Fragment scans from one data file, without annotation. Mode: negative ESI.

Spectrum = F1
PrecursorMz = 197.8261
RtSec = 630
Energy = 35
| Mass | Relative intensity |
| ----- | ----- |
| 72.051 | 10 |
| 82.036 | 31 |
| 84.052 | 7 |
| 113.034 | 7 |
| 114.102 | 6 |
| 116.938 | 6 |
| 127.062 | 94 |
| 135.093 | 10 |
| 135.914 | 13 |
| 138.044 | 22 |
| 140.059 | 56 |
| 141.116 | 93 |
| 142.119 | 6 |
| 151.075 | 23 |
| 152.909 | 34 |
| 153.106 | 24 |
| 154.039 | 10 |
| 154.076 | 100 |
| 154.137 | 9 |
| 160.856 | 23 |
| 162.854 | 67 |
| 168.105 | 23 |
| 169.088 | 18 |
| 169.113 | 31 |
| 169.150 | 31 |
| 179.087 | 9 |
| 180.028 | 6 |
| 182.038 | 5 |
$$$$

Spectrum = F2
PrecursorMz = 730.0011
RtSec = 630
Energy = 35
| Mass | Relative intensity |
| ----- | ----- |
| 498.979 | 100 |
| 499.982 | 12 |
| 650.042 | 16 |
$$$$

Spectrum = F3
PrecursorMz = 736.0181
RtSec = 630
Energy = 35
| Mass | Relative intensity |
| ----- | ----- |
| 230.012 | 9 |
| 483.014 | 100 |
| 484.017 | 12 |
$$$$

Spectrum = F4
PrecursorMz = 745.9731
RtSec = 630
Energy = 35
| Mass | Relative intensity |
| ----- | ----- |
| 514.951 | 13 |
| 586.058 | 9 |
| 666.015 | 100 |
| 667.017 | 21 |
$$$$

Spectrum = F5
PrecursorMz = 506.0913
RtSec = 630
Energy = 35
| Mass | Relative intensity |
| ----- | ----- |
| 230.012 | 31 |
| 309.969 | 3 |
| 313.028 | 8 |
| 327.043 | 5 |
| 331.038 | 11 |
| 355.038 | 66 |
| 356.042 | 5 |
| 373.049 | 100 |
| 374.052 | 7 |
| 425.984 | 4 |
| 461.033 | 19 |
| 462.036 | 3 |
$$$$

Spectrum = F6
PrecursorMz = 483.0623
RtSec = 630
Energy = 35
| Mass | Relative intensity |
| ----- | ----- |
| 230.011 | 100 |
$$$$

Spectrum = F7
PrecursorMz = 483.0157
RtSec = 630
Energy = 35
| Mass | Relative intensity |
| ----- | ----- |
| 229.974 | 100 |
$$$$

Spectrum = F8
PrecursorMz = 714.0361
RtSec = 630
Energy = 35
| Mass | Relative intensity |
| ----- | ----- |
| 230.012 | 6 |
| 483.014 | 100 |
| 484.017 | 13 |
| 634.065 | 64 |
| 635.067 | 18 |
$$$$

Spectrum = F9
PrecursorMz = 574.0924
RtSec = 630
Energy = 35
| Mass | Relative intensity |
| ----- | ----- |
| 230.012 | 100 |
| 231.016 | 6 |
| 309.969 | 9 |
| 461.032 | 65 |
| 462.035 | 6 |
| 555.954 | 6 |
$$$$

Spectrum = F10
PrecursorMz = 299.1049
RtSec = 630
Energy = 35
| Mass | Relative intensity |
| ----- | ----- |
| 85.036 | 7 |
| 95.021 | 14 |
| 99.017 | 3 |
| 113.034 | 100 |
| 114.037 | 4 |
| 175.040 | 34 |
| 230.033 | 4 |
| 231.037 | 7 |
| 241.141 | 6 |
| 252.017 | 6 |
| 253.021 | 9 |
| 254.012 | 3 |
| 281.092 | 4 |
$$$$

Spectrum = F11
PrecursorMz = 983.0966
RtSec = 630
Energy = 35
| Mass | Relative intensity |
| ----- | ----- |
| 499.030 | 11 |
| 730.070 | 100 |
| 731.073 | 20 |
$$$$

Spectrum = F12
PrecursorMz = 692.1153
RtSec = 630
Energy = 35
| Mass | Relative intensity |
| ----- | ----- |
| 230.031 | 81 |
| 231.035 | 6 |
| 309.995 | 11 |
| 461.072 | 100 |
| 462.075 | 15 |
| 600.957 | 4 |
| 646.117 | 3 |
$$$$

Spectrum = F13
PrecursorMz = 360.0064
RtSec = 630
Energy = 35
| Mass | Relative intensity |
| ----- | ----- |
| 313.996 | 100 |
| 314.999 | 9 |
$$$$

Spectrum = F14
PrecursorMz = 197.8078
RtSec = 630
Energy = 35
| Mass | Relative intensity |
| ----- | ----- |
| 72.045 | 8 |
| 116.928 | 13 |
| 118.029 | 5 |
| 127.051 | 37 |
| 135.081 | 18 |
| 135.902 | 25 |
| 137.024 | 18 |
| 138.032 | 20 |
| 140.046 | 33 |
| 150.055 | 5 |
| 151.061 | 45 |
| 151.076 | 19 |
| 152.895 | 57 |
| 153.055 | 14 |
| 153.092 | 65 |
| 154.025 | 16 |
| 154.062 | 59 |
| 154.095 | 6 |
| 154.123 | 4 |
| 160.842 | 35 |
| 162.839 | 100 |
| 169.073 | 10 |
| 170.941 | 12 |
| 178.884 | 11 |
| 179.071 | 19 |
| 180.102 | 4 |
| 182.022 | 92 |
| 183.025 | 5 |
$$$$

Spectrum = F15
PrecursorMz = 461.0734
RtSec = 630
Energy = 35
| Mass | Relative intensity |
| ----- | ----- |
| 230.031 | 100 |
| 231.035 | 7 |
| 309.996 | 5 |
| 425.988 | 7 |
$$$$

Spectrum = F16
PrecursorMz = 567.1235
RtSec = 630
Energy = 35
| Mass | Relative intensity |
| ----- | ----- |
| 175.024 | 4 |
| 194.045 | 8 |
| 212.002 | 6 |
| 216.027 | 58 |
| 217.031 | 3 |
| 241.976 | 12 |
| 290.028 | 9 |
| 312.049 | 6 |
| 313.995 | 5 |
| 330.059 | 6 |
| 331.951 | 18 |
| 349.961 | 5 |
| 350.050 | 4 |
| 350.087 | 18 |
| 351.942 | 6 |
| 371.135 | 4 |
| 372.069 | 25 |
| 391.091 | 6 |
| 392.009 | 8 |
| 392.059 | 100 |
| 393.063 | 10 |
| 446.992 | 33 |
| 447.224 | 3 |
| 447.880 | 4 |
| 447.997 | 7 |
| 469.862 | 6 |
| 523.988 | 4 |
| 548.952 | 6 |
$$$$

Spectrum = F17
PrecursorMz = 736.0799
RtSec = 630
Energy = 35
| Mass | Relative intensity |
| ----- | ----- |
| 230.029 | 9 |
| 483.054 | 100 |
| 484.057 | 14 |
$$$$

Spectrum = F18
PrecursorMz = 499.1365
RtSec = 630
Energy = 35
| Mass | Relative intensity |
| ----- | ----- |
| 212.002 | 4 |
| 247.838 | 3 |
| 247.965 | 5 |
| 254.856 | 4 |
| 260.023 | 4 |
| 282.989 | 8 |
| 305.774 | 11 |
| 319.093 | 5 |
| 323.077 | 4 |
| 357.960 | 8 |
| 363.083 | 16 |
| 379.160 | 3 |
| 398.124 | 4 |
| 420.141 | 4 |
| 424.103 | 100 |
| 425.107 | 19 |
| 454.046 | 5 |
| 454.821 | 4 |
| 455.049 | 13 |
| 455.146 | 5 |
| 455.900 | 20 |
| 455.969 | 9 |
| 456.057 | 4 |
| 481.881 | 7 |
$$$$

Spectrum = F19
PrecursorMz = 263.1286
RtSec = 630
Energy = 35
| Mass | Relative intensity |
| ----- | ----- |
| 124.018 | 8 |
| 127.062 | 5 |
| 145.075 | 100 |
| 146.078 | 5 |
| 166.066 | 8 |
| 183.046 | 6 |
| 245.115 | 21 |
$$$$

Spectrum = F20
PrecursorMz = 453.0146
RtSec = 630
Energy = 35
| Mass | Relative intensity |
| ----- | ----- |
| 175.024 | 7 |
| 193.035 | 8 |
| 270.829 | 11 |
| 277.070 | 9 |
| 277.107 | 5 |
| 330.841 | 36 |
| 331.951 | 11 |
| 332.800 | 32 |
| 332.837 | 94 |
| 332.955 | 19 |
| 333.119 | 8 |
| 333.948 | 10 |
| 352.823 | 10 |
| 354.819 | 26 |
| 355.046 | 100 |
| 356.049 | 12 |
| 362.020 | 20 |
| 384.814 | 66 |
| 384.874 | 29 |
| 406.743 | 21 |
| 407.968 | 54 |
| 408.027 | 10 |
| 408.739 | 23 |
| 409.003 | 21 |
| 409.745 | 9 |
| 417.999 | 26 |
| 423.015 | 75 |
| 424.018 | 7 |
$$$$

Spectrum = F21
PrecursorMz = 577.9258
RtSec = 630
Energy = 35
| Mass | Relative intensity |
| ----- | ----- |
| 194.046 | 4 |
| 216.027 | 7 |
| 383.879 | 7 |
| 457.902 | 3 |
| 480.788 | 4 |
| 480.838 | 40 |
| 489.945 | 41 |
| 490.948 | 7 |
| 510.999 | 12 |
| 532.928 | 39 |
| 533.935 | 100 |
| 534.938 | 14 |
| 559.918 | 11 |
| 560.920 | 6 |
$$$$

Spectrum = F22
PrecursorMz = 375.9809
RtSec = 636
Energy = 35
| Mass | Relative intensity |
| ----- | ----- |
| 224.002 | 10 |
| 226.000 | 3 |
| 230.036 | 100 |
| 231.040 | 8 |
| 295.976 | 8 |
| 361.017 | 4 |
$$$$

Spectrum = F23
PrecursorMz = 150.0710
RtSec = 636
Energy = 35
| Mass | Relative intensity |
| ----- | ----- |
| 107.056 | 100 |
| 108.010 | 29 |
$$$$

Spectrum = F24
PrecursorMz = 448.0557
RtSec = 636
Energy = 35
| Mass | Relative intensity |
| ----- | ----- |
| 175.024 | 37 |
| 193.035 | 16 |
| 212.002 | 94 |
| 213.005 | 37 |
| 213.997 | 11 |
| 227.936 | 22 |
| 232.874 | 16 |
| 234.869 | 21 |
| 252.842 | 8 |
| 270.828 | 10 |
| 271.155 | 38 |
| 272.092 | 10 |
| 273.170 | 10 |
| 315.082 | 100 |
| 315.834 | 13 |
| 316.084 | 19 |
| 316.804 | 8 |
| 328.962 | 58 |
| 350.087 | 40 |
| 367.103 | 12 |
| 367.788 | 10 |
| 368.106 | 8 |
| 389.770 | 10 |
| 401.029 | 8 |
| 402.011 | 15 |
| 402.998 | 76 |
| 410.940 | 11 |
| 412.934 | 17 |
$$$$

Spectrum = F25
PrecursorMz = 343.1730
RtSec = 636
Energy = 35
| Mass | Relative intensity |
| ----- | ----- |
| 113.035 | 38 |
| 129.031 | 9 |
| 157.029 | 15 |
| 160.857 | 5 |
| 162.854 | 4 |
| 167.051 | 23 |
| 167.123 | 8 |
| 175.042 | 10 |
| 193.053 | 5 |
| 230.035 | 22 |
| 231.038 | 8 |
| 252.019 | 9 |
| 253.023 | 23 |
| 254.013 | 8 |
| 267.149 | 31 |
| 281.166 | 20 |
| 283.146 | 24 |
| 285.173 | 4 |
| 297.094 | 6 |
| 298.984 | 8 |
| 304.942 | 7 |
| 306.025 | 4 |
| 306.940 | 4 |
| 308.023 | 4 |
| 309.175 | 5 |
| 325.160 | 100 |
| 326.165 | 15 |
| 326.203 | 33 |
$$$$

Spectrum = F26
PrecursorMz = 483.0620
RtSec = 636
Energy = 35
| Mass | Relative intensity |
| ----- | ----- |
| 229.992 | 100 |
| 230.953 | 8 |
$$$$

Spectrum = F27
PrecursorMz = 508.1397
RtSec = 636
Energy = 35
| Mass | Relative intensity |
| ----- | ----- |
| 175.025 | 4 |
| 212.002 | 100 |
| 253.050 | 5 |
| 272.828 | 10 |
| 274.002 | 11 |
| 295.984 | 12 |
| 313.983 | 4 |
| 318.031 | 9 |
| 325.903 | 9 |
| 329.960 | 12 |
| 330.980 | 5 |
| 331.957 | 4 |
| 331.984 | 9 |
| 333.007 | 36 |
| 387.775 | 12 |
| 388.000 | 7 |
| 388.757 | 5 |
| 389.085 | 8 |
| 409.917 | 5 |
| 427.901 | 15 |
| 429.014 | 6 |
| 429.041 | 10 |
| 441.013 | 4 |
| 462.957 | 18 |
| 463.034 | 5 |
| 464.847 | 100 |
| 465.086 | 7 |
| 490.005 | 7 |
$$$$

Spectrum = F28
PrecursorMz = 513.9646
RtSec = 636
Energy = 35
| Mass | Relative intensity |
| ----- | ----- |
| 194.046 | 17 |
| 230.012 | 11 |
| 247.964 | 7 |
| 260.873 | 7 |
| 270.829 | 6 |
| 276.000 | 20 |
| 282.934 | 45 |
| 295.129 | 8 |
| 295.984 | 10 |
| 296.133 | 10 |
| 318.910 | 100 |
| 319.913 | 7 |
| 329.960 | 8 |
| 337.093 | 10 |
| 337.202 | 26 |
| 339.166 | 11 |
| 393.080 | 15 |
| 393.892 | 12 |
| 415.934 | 12 |
| 416.756 | 11 |
| 445.784 | 18 |
| 445.911 | 7 |
| 446.846 | 8 |
| 455.045 | 11 |
| 466.984 | 13 |
| 467.996 | 21 |
| 478.010 | 44 |
| 495.803 | 10 |
$$$$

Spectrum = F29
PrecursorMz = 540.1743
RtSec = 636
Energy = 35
| Mass | Relative intensity |
| ----- | ----- |
| 230.031 | 100 |
| 231.035 | 6 |
| 252.015 | 4 |
| 269.136 | 7 |
| 287.148 | 4 |
| 287.995 | 9 |
| 383.122 | 7 |
| 391.048 | 9 |
| 461.012 | 4 |
| 483.056 | 16 |
| 522.161 | 44 |
| 523.164 | 7 |
$$$$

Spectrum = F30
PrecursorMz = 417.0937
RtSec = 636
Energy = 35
| Mass | Relative intensity |
| ----- | ----- |
| 359.134 | 100 |
| 360.137 | 16 |
| 381.116 | 26 |
| 382.120 | 3 |
$$$$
